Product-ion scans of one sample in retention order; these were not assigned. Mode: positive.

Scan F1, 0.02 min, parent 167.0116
strong (>30%): 84.960
medium (5-30%): 102.970 121.084 125.986
weak (<5%): 120.081 120.981 143.996

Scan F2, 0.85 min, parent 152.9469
strong (>30%): 102.022 112.006 130.016
medium (5-30%): 70.980 84.011 88.990 107.001 120.032 148.027

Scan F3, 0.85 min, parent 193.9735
strong (>30%): 130.017
medium (5-30%): 84.011 88.990 102.022 107.001 112.006 129.020 148.027 152.947
weak (<5%): 70.980 120.032 170.958

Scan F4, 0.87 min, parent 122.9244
strong (>30%): 56.965 79.018 88.023
medium (5-30%): 70.013
weak (<5%): 97.028

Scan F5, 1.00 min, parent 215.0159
strong (>30%): 215.016
medium (5-30%): 70.065 100.076 158.957
weak (<5%): 72.081

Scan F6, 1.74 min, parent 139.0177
strong (>30%): 56.965
medium (5-30%): 97.991 121.076 122.068

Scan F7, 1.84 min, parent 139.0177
strong (>30%): 56.965
medium (5-30%): 97.991 122.068
weak (<5%): 121.076

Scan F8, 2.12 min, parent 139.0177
strong (>30%): 56.965
medium (5-30%): 97.991 121.076 122.068

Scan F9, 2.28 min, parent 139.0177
strong (>30%): 56.965
medium (5-30%): 97.991 121.076
weak (<5%): 121.040 122.068

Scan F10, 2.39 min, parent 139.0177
strong (>30%): 56.965
medium (5-30%): 97.991 121.076
weak (<5%): 115.970 122.068

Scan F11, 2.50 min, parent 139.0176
strong (>30%): 56.965
medium (5-30%): 97.991 121.076
weak (<5%): 109.076

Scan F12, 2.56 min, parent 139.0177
strong (>30%): 56.965
medium (5-30%): 97.991 121.076
weak (<5%): 111.091

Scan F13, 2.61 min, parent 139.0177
strong (>30%): 56.965
medium (5-30%): 97.991 121.075
weak (<5%): 122.068

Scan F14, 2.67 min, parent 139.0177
strong (>30%): 56.965
medium (5-30%): 121.076
weak (<5%): 97.991 111.044 121.040 122.068

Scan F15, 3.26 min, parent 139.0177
strong (>30%): 56.965
medium (5-30%): 97.991 121.076
weak (<5%): 111.092

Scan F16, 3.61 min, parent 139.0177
strong (>30%): 56.965
medium (5-30%): 97.991
weak (<5%): 95.049 109.076 111.091 116.002 121.048 121.076

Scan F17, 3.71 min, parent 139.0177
strong (>30%): 56.965
medium (5-30%): 97.991 111.044
weak (<5%): 111.055 121.076

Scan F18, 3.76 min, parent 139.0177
strong (>30%): 56.965
medium (5-30%): 97.991
weak (<5%): 121.076 122.068

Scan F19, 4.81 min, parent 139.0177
strong (>30%): 56.965
medium (5-30%): 97.991
weak (<5%): 121.076 122.069

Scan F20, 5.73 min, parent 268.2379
strong (>30%): 136.062
medium (5-30%): 113.071 268.238
weak (<5%): 99.092 195.149

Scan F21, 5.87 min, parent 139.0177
strong (>30%): 56.965
medium (5-30%): 97.991
weak (<5%): 70.065 121.039 121.076

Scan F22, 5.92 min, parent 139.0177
strong (>30%): 56.965
weak (<5%): 97.991 121.039

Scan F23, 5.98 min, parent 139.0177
strong (>30%): 56.965
medium (5-30%): 121.040
weak (<5%): 92.122 102.960 121.076 122.068

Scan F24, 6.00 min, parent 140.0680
strong (>30%): 74.096 98.984 140.068
medium (5-30%): 56.965 114.089
weak (<5%): 94.065

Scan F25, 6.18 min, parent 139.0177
strong (>30%): 56.965
weak (<5%): 66.904 97.991 98.060 121.039 121.076

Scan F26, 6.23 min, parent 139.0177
strong (>30%): 56.965
medium (5-30%): 97.991 121.076
weak (<5%): 98.060 121.039 122.069

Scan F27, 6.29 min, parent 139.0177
strong (>30%): 56.965
weak (<5%): 97.991 113.993 121.021 121.040 121.076 122.069 128.862

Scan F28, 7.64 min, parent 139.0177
strong (>30%): 56.965
medium (5-30%): 97.991 121.040 121.076
weak (<5%): 70.065 70.100 75.015 122.069

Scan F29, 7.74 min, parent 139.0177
strong (>30%): 56.965
medium (5-30%): 97.991 121.039
weak (<5%): 81.045 98.060 111.092 117.154 121.075 122.068

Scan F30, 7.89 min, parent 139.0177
strong (>30%): 56.965
medium (5-30%): 97.991 121.040
weak (<5%): 56.050 78.013 116.071 121.076 122.068

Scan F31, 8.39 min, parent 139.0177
strong (>30%): 56.965
medium (5-30%): 121.040
weak (<5%): 52.064 97.991 98.059 111.055 111.092 113.981 121.076

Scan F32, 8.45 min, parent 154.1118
strong (>30%): 113.034
medium (5-30%): 126.080 154.109
weak (<5%): 70.029 70.065 84.044 96.008

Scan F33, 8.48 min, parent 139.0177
strong (>30%): 56.965
medium (5-30%): 97.991 121.040 122.069
weak (<5%): 51.997 121.076

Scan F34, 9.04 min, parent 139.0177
strong (>30%): 56.965
medium (5-30%): 97.991 121.040 122.069
weak (<5%): 111.093 121.076

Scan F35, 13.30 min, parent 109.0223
strong (>30%): 86.006
medium (5-30%): 74.997 77.001 95.012
weak (<5%): 70.942 71.940 88.952 98.013

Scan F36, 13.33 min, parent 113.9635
strong (>30%): 91.001
medium (5-30%): 58.065 71.029
weak (<5%): 52.065 62.025 69.070 74.009 78.010 80.931 81.873 81.996 100.006

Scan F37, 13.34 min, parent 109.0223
strong (>30%): 86.006
medium (5-30%): 77.001 95.012
weak (<5%): 70.942 74.998 88.952 98.014

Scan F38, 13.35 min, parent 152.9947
strong (>30%): 89.002 98.007 111.968
medium (5-30%): 70.942 79.996 88.004 88.952 97.009 100.014 101.011 107.012 112.018 117.959 129.979 135.970 140.975
weak (<5%): 84.044 109.019 110.035 115.964 118.967

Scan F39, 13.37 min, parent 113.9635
strong (>30%): 91.001
medium (5-30%): 58.065 71.029 100.006
weak (<5%): 52.066 55.055 69.070

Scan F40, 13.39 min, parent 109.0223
strong (>30%): 86.006
medium (5-30%): 74.998 77.001 95.011
weak (<5%): 70.942 88.952 98.013

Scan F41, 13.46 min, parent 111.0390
strong (>30%): 87.004 88.004
medium (5-30%): 72.937 96.009 97.009 99.013
weak (<5%): 57.089 59.918 75.998 77.999

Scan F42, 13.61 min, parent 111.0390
strong (>30%): 87.004 88.003 97.009
medium (5-30%): 82.052 83.060 88.023 96.009 99.013
weak (<5%): 54.017 56.965 72.937 108.958

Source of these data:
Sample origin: Nicotiana benthamiana
Instrument: Q Exactive
Study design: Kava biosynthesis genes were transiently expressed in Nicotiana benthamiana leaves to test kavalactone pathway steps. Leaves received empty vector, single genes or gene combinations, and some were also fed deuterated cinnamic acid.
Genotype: empty vector control
Project: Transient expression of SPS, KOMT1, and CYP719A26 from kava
